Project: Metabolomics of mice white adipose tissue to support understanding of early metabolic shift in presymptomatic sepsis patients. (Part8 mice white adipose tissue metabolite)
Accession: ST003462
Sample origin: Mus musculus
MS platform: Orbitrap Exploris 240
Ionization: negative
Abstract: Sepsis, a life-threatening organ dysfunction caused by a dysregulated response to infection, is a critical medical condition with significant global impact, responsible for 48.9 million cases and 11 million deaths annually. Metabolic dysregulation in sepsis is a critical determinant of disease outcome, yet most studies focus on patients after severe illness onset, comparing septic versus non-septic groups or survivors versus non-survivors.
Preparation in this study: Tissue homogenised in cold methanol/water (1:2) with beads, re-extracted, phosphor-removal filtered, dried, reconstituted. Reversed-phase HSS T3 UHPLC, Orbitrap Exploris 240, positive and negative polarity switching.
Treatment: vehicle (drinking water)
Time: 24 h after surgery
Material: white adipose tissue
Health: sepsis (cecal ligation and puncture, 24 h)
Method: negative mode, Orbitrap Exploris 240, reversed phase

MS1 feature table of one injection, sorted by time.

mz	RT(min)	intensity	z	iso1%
155.897	8.72	5.0e4	-	-
302.874	8.72	3.9e4	-	-
165.844	8.72	3.6e4	-	-
507.876	8.72	3.3e4	-	-
124.891	8.72	3.2e4	-	-
240.855	8.72	3.1e4	-	-
219.951	8.73	9.8e4	-	-
517.780	8.73	3.9e4	-	-
149.004	8.73	3.6e4	-	-
519.778	8.73	3.1e4	-	-
690.751	8.74	3.5e4	-	-
538.801	8.74	3.4e4	-	-
343.893	8.74	3.3e4	-	-
288.937	8.74	3.2e4	-	-
357.922	8.74	3.2e4	-	-
271.929	8.75	8.6e4	-	-
146.935	8.75	5.4e4	-	-
160.893	8.75	5.0e4	-	-
237.930	8.76	5.1e4	-	-
143.932	8.76	3.6e4	-	-
255.929	8.79	1.4e5	-	-
683.256	8.79	7.3e4	-	-
725.148	8.80	1.9e5	3	90
647.206	8.80	1.5e5	-	-
647.132	8.80	1.3e5	-	-
793.136	8.80	1.2e5	-	-
687.194	8.80	1.2e5	-	-
555.196	8.80	1.1e5	-	-
146.966	8.80	1.1e5	-	-
300.920	8.80	9.8e4	-	-
677.239	8.80	9.7e4	-	-
755.181	8.80	7.9e4	-	-
501.317	8.80	7.9e4	-	-
727.150	8.80	7.5e4	-	-
669.162	8.80	6.8e4	-	-
186.934	8.80	6.0e4	-	-
138.020	8.80	5.2e4	-	-
716.205	8.80	5.0e4	-	-
822.611	8.81	2.0e5	-	-
403.953	8.81	1.9e5	1	27
469.264	8.81	1.8e5	-	-
615.269	8.81	1.8e5	-	-
620.222	8.81	1.6e5	1	56
574.145	8.81	1.4e5	-	-
157.931	8.81	1.4e5	-	-
561.232	8.81	1.3e5	-	-
293.179	8.81	1.3e5	-	-
555.240	8.81	1.2e5	-	-
564.198	8.81	1.1e5	-	-
93.957	8.81	1.1e5	-	-
551.197	8.81	1.0e5	-	-
131.944	8.81	9.0e4	-	-
656.165	8.81	8.7e4	-	-
189.940	8.81	8.0e4	-	-
936.518	8.81	7.7e4	-	-
114.329	8.81	7.1e4	-	-
501.275	8.81	6.9e4	-	-
629.221	8.81	6.4e4	-	-
203.074	8.81	6.3e4	-	-
598.240	8.82	2.0e5	-	-
709.466	8.82	1.8e5	-	-
565.239	8.82	1.7e5	1	37
494.228	8.82	1.6e5	-	-
833.540	8.82	1.4e5	-	-
906.543	8.82	1.3e5	-	-
185.947	8.82	1.3e5	-	-
353.200	8.82	1.3e5	-	-
229.937	8.82	1.2e5	-	-
692.204	8.82	1.1e5	-	-
944.518	8.82	9.6e4	-	-
102.828	8.82	9.5e4	-	-
726.150	8.82	9.1e4	-	-
175.942	8.82	9.1e4	-	-
649.131	8.82	6.9e4	-	-
495.267	8.82	6.5e4	-	-
574.225	8.82	6.5e4	-	-
617.194	8.82	6.0e4	-	-
147.942	8.82	5.3e4	-	-
152.978	8.82	4.9e4	-	-
609.251	8.83	1.8e5	-	-
659.163	8.83	1.6e5	-	-
715.201	8.83	1.3e5	-	-
569.306	8.83	1.0e5	-	-
102.933	8.83	8.7e4	-	-
615.195	8.83	8.6e4	-	-
141.936	8.83	6.4e4	-	-
611.157	8.83	6.1e4	-	-
624.216	8.84	2.1e5	-	-
188.942	8.84	1.6e5	-	-
761.198	8.84	1.2e5	1	56
390.906	8.84	1.1e5	-	-
455.188	8.84	1.1e5	-	-
570.211	8.84	9.1e4	-	-
217.953	8.84	8.6e4	-	-
542.246	8.84	6.0e4	-	-
436.132	8.85	1.7e5	-	-
446.162	8.85	1.5e5	-	-
367.906	8.85	8.9e4	-	-
98.939	8.85	8.8e4	-	-
394.152	8.86	1.3e5	-	-
445.149	8.86	1.0e5	-	-
377.162	8.86	9.2e4	-	-
219.950	8.86	6.9e4	-	-
384.874	8.86	3.9e4	-	-
390.872	8.88	4.5e4	-	-
342.854	8.88	3.5e4	-	-
573.789	8.88	3.4e4	-	-
218.952	8.88	3.2e4	-	-
498.785	8.88	3.1e4	-	-
294.869	8.89	5.1e4	-	-
207.931	8.89	4.9e4	-	-
141.913	8.89	4.0e4	-	-
159.887	8.89	3.3e4	-	-
288.936	8.89	3.2e4	-	-
219.845	8.90	5.3e4	-	-
672.780	8.90	4.9e4	-	-
474.781	8.90	4.5e4	-	-
318.798	8.90	4.3e4	-	-
519.778	8.90	3.8e4	-	-
227.902	8.90	3.5e4	-	-
126.874	8.90	3.3e4	-	-
171.886	8.92	3.9e4	-	-
678.796	8.92	3.6e4	-	-
535.807	8.92	3.5e4	-	-
600.008	8.93	1.1e5	-	-
223.901	8.93	1.0e5	-	-
525.987	8.93	7.8e4	-	-
269.877	8.93	4.5e4	-	-
209.919	8.93	4.0e4	-	-
157.863	8.93	3.7e4	-	-
544.998	8.94	1.9e5	1	38
530.025	8.94	1.4e5	1	39
102.934	8.94	7.8e4	-	-
518.041	8.94	7.2e4	-	-
513.959	8.94	7.2e4	-	-
503.067	8.94	6.8e4	-	-
511.962	8.94	6.7e4	-	-
519.996	8.94	5.7e4	-	-
156.895	8.94	3.4e4	-	-
480.811	8.95	4.8e4	-	-
283.856	8.95	4.0e4	-	-
165.844	8.95	3.8e4	-	-
426.829	8.95	3.8e4	-	-
233.890	8.95	3.7e4	-	-
576.862	8.95	3.5e4	-	-
237.873	8.96	4.1e4	-	-
394.817	8.96	3.9e4	-	-
518.831	8.96	3.6e4	-	-
396.146	8.97	9.4e4	-	-
661.062	8.97	6.3e4	-	-
289.895	8.97	5.3e4	-	-
172.894	8.97	5.1e4	-	-
191.932	8.97	4.3e4	-	-
222.901	8.97	4.0e4	-	-
121.923	8.97	3.6e4	-	-
657.749	8.97	3.6e4	-	-
457.099	8.98	1.1e5	1	25
525.087	8.98	1.1e5	-	-
447.144	8.98	1.0e5	-	-
330.899	8.98	4.0e4	-	-
739.004	8.98	3.4e4	-	-
538.826	8.98	3.2e4	-	-
593.074	8.99	7.8e4	-	-
238.858	8.99	4.7e4	-	-
270.971	8.99	4.5e4	-	-
190.933	9.00	5.3e4	-	-
156.895	9.00	4.0e4	-	-
204.018	9.01	5.5e4	-	-
306.908	9.01	3.4e4	-	-
164.836	9.03	5.9e4	-	-
398.887	9.03	3.3e4	-	-
171.879	9.04	4.2e4	-	-
756.741	9.04	4.0e4	-	-
285.853	9.04	3.4e4	-	-
174.951	9.04	3.2e4	-	-
530.792	9.05	4.5e4	-	-
266.896	9.05	3.8e4	-	-
134.914	9.05	3.1e4	-	-
418.130	9.06	1.5e5	-	-
398.072	9.06	1.1e5	-	-
410.098	9.06	8.0e4	-	-
400.069	9.06	6.6e4	-	-
421.078	9.06	5.8e4	-	-
117.000	9.06	3.4e4	-	-
203.074	9.06	3.4e4	-	-
151.884	9.07	7.6e4	-	-
431.107	9.07	6.6e4	-	-
434.137	9.07	6.6e4	-	-
489.174	9.07	6.1e4	-	-
421.188	9.07	5.8e4	-	-
285.207	9.07	5.8e4	-	-
438.178	9.07	5.7e4	-	-
126.905	9.07	4.1e4	-	-
204.897	9.07	4.0e4	-	-
499.130	9.07	3.8e4	-	-
592.092	9.07	3.7e4	-	-
517.779	9.07	3.6e4	-	-
346.863	9.07	3.6e4	-	-
690.750	9.07	3.4e4	-	-
147.939	9.07	3.3e4	-	-
100.953	9.07	3.2e4	-	-
128.878	9.08	1.6e5	-	-
482.138	9.08	1.3e5	-	-
593.100	9.08	6.5e4	-	-
383.221	9.08	5.4e4	-	-
508.086	9.08	4.9e4	-	-
480.140	9.08	4.2e4	-	-
134.988	9.08	4.0e4	-	-
141.936	9.08	3.3e4	-	-
204.974	9.08	3.3e4	-	-
514.148	9.09	1.7e5	-	-
550.125	9.09	8.3e4	-	-
455.187	9.09	7.1e4	-	-
738.022	9.09	7.0e4	-	-
417.208	9.09	6.5e4	-	-
210.867	9.09	6.2e4	-	-
444.166	9.09	5.9e4	-	-
101.981	9.09	5.7e4	-	-
476.103	9.09	5.4e4	-	-
508.135	9.09	4.8e4	-	-
510.083	9.09	4.4e4	-	-
380.922	9.09	3.6e4	-	-
463.890	9.09	3.2e4	-	-
223.901	9.10	1.0e5	-	-
384.874	9.10	5.6e4	-	-
149.004	9.10	4.6e4	-	-
414.851	9.10	3.7e4	-	-
127.942	9.10	3.6e4	-	-
159.008	9.10	3.2e4	-	-
402.851	9.10	3.2e4	-	-
200.859	9.11	6.5e4	-	-
124.891	9.11	3.5e4	-	-
147.947	9.11	3.5e4	-	-
219.951	9.12	8.3e4	-	-
166.994	9.12	3.9e4	-	-
466.796	9.12	3.7e4	-	-
474.192	9.12	3.6e4	-	-
542.249	9.13	1.8e5	1	34
522.192	9.13	9.2e4	-	-
534.218	9.13	5.3e4	-	-
545.198	9.13	4.4e4	-	-
288.937	9.13	4.1e4	-	-
198.932	9.13	3.9e4	-	-
237.873	9.13	3.1e4	-	-
524.189	9.15	5.9e4	-	-
530.792	9.15	4.2e4	-	-
263.866	9.16	3.1e4	-	-
511.828	9.17	5.6e4	-	-
673.742	9.17	4.2e4	-	-
231.871	9.17	4.2e4	-	-
302.874	9.17	3.5e4	-	-
199.894	9.17	3.1e4	-	-
187.098	9.17	3.1e4	-	-
165.844	9.18	4.2e4	-	-
544.818	9.18	3.9e4	-	-
175.962	9.18	3.7e4	-	-
162.934	9.18	3.4e4	-	-
182.902	9.18	3.2e4	-	-
489.214	9.19	1.7e5	1	20
506.205	9.19	1.0e5	-	-
635.145	9.19	5.4e4	-	-
567.157	9.19	4.8e4	-	-
271.228	9.19	4.5e4	-	-
616.769	9.19	3.7e4	-	-
203.074	9.19	3.4e4	-	-
141.868	9.19	3.4e4	-	-
185.845	9.20	1.3e5	-	-
557.201	9.20	9.2e4	-	-
416.150	9.20	5.2e4	-	-
669.750	9.20	4.0e4	-	-
703.132	9.20	3.5e4	-	-
538.801	9.20	3.4e4	-	-
573.789	9.20	3.2e4	-	-
174.951	9.20	3.1e4	-	-
251.938	9.21	3.8e4	-	-
117.000	9.21	3.3e4	-	-
489.825	9.22	4.5e4	-	-
535.807	9.22	3.4e4	-	-
136.984	9.23	5.0e4	-	-
327.906	9.23	3.6e4	-	-
406.862	9.23	3.6e4	-	-
608.735	9.23	3.3e4	-	-
498.785	9.24	5.0e4	-	-
604.792	9.24	4.6e4	-	-
176.949	9.24	3.9e4	-	-
363.882	9.24	3.1e4	-	-
480.103	9.26	1.0e5	-	-
436.046	9.26	4.8e4	-	-
276.896	9.26	3.7e4	-	-
394.818	9.26	3.4e4	-	-
450.842	9.26	3.3e4	-	-
421.078	9.27	2.0e5	-	-
373.204	9.27	1.4e5	-	-
699.962	9.27	1.2e5	-	-
418.130	9.27	1.1e5	-	-
510.133	9.27	9.5e4	-	-
520.161	9.27	9.4e4	-	-
431.107	9.27	7.6e4	-	-
564.061	9.27	7.2e4	-	-
470.075	9.27	6.7e4	-	-
402.066	9.27	6.7e4	-	-
461.178	9.27	6.4e4	-	-
447.093	9.27	6.3e4	-	-
423.075	9.27	5.8e4	-	-
490.132	9.27	5.1e4	-	-
472.072	9.27	5.0e4	-	-
556.720	9.27	4.7e4	-	-
476.088	9.27	4.6e4	-	-
434.049	9.27	4.4e4	-	-
617.768	9.27	4.0e4	-	-
147.942	9.27	3.8e4	-	-
102.934	9.28	8.2e4	-	-
701.961	9.28	4.6e4	-	-
738.767	9.28	4.1e4	-	-
398.887	9.28	4.0e4	-	-
539.825	9.29	3.7e4	-	-
221.842	9.29	3.6e4	-	-
208.977	9.29	3.0e4	-	-
250.145	9.31	8.0e4	-	-
371.291	9.31	6.0e4	-	-
541.824	9.31	4.0e4	-	-
669.749	9.31	4.0e4	-	-
343.893	9.31	3.5e4	-	-
619.289	9.31	3.2e4	-	-
251.938	9.31	3.2e4	-	-
414.851	9.31	3.1e4	-	-
216.871	9.32	3.2e4	-	-
355.849	9.33	3.4e4	-	-
121.905	9.34	6.0e4	-	-
241.914	9.34	4.9e4	-	-
260.917	9.34	4.9e4	-	-
793.691	9.34	4.2e4	-	-
83.931	9.34	3.9e4	-	-
248.922	9.34	3.4e4	-	-
191.932	9.35	5.3e4	-	-
598.854	9.35	4.3e4	-	-
209.919	9.35	3.2e4	-	-
411.880	9.37	6.2e4	-	-
362.941	9.37	5.2e4	-	-
519.779	9.37	3.9e4	-	-
462.878	9.38	1.0e5	-	-
219.951	9.38	8.7e4	-	-
417.849	9.38	4.1e4	-	-
678.797	9.38	3.7e4	-	-
214.926	9.38	3.1e4	-	-
266.896	9.38	3.1e4	-	-
102.934	9.39	8.1e4	-	-
576.863	9.39	3.6e4	-	-
538.826	9.39	3.3e4	-	-
477.778	9.39	3.2e4	-	-
214.880	9.40	3.8e4	-	-
604.792	9.40	3.7e4	-	-
744.784	9.40	3.5e4	-	-
790.695	9.40	3.4e4	-	-
463.890	9.41	3.8e4	-	-
756.740	9.41	3.6e4	-	-
361.166	9.42	9.9e4	-	-
794.084	9.42	4.0e4	-	-
302.874	9.42	3.5e4	-	-
378.157	9.43	5.9e4	-	-
502.224	9.43	5.8e4	-	-
429.154	9.43	3.8e4	-	-
482.166	9.44	1.5e5	1	19
492.195	9.44	1.3e5	1	26
200.859	9.44	1.0e5	-	-
212.911	9.44	8.9e4	-	-
183.856	9.44	7.0e4	-	-
147.947	9.44	4.8e4	-	-
127.942	9.44	4.7e4	-	-
218.952	9.44	4.2e4	-	-
390.873	9.44	4.0e4	-	-
505.172	9.44	3.7e4	-	-
221.843	9.44	3.6e4	-	-
131.944	9.44	3.4e4	-	-
461.159	9.45	1.2e5	-	-
539.103	9.45	1.0e5	-	-
410.162	9.45	1.0e5	-	-
338.873	9.45	4.2e4	-	-
158.939	9.45	4.1e4	-	-
174.926	9.45	4.0e4	-	-
617.046	9.45	3.7e4	-	-
564.197	9.45	3.7e4	-	-
309.174	9.45	3.5e4	-	-
579.812	9.45	3.5e4	-	-
89.941	9.45	3.4e4	-	-
515.201	9.45	3.3e4	-	-
158.893	9.45	3.2e4	-	-
471.115	9.46	1.1e5	1	30
675.077	9.46	6.5e4	-	-
529.147	9.46	5.1e4	-	-
512.118	9.46	3.6e4	-	-
251.938	9.46	3.5e4	-	-
324.908	9.46	3.4e4	-	-
320.834	9.46	3.2e4	-	-
778.711	9.46	3.2e4	-	-
202.929	9.46	3.1e4	-	-
219.951	9.47	9.3e4	-	-
766.695	9.47	4.1e4	-	-
233.890	9.47	4.1e4	-	-
314.848	9.47	4.0e4	-	-
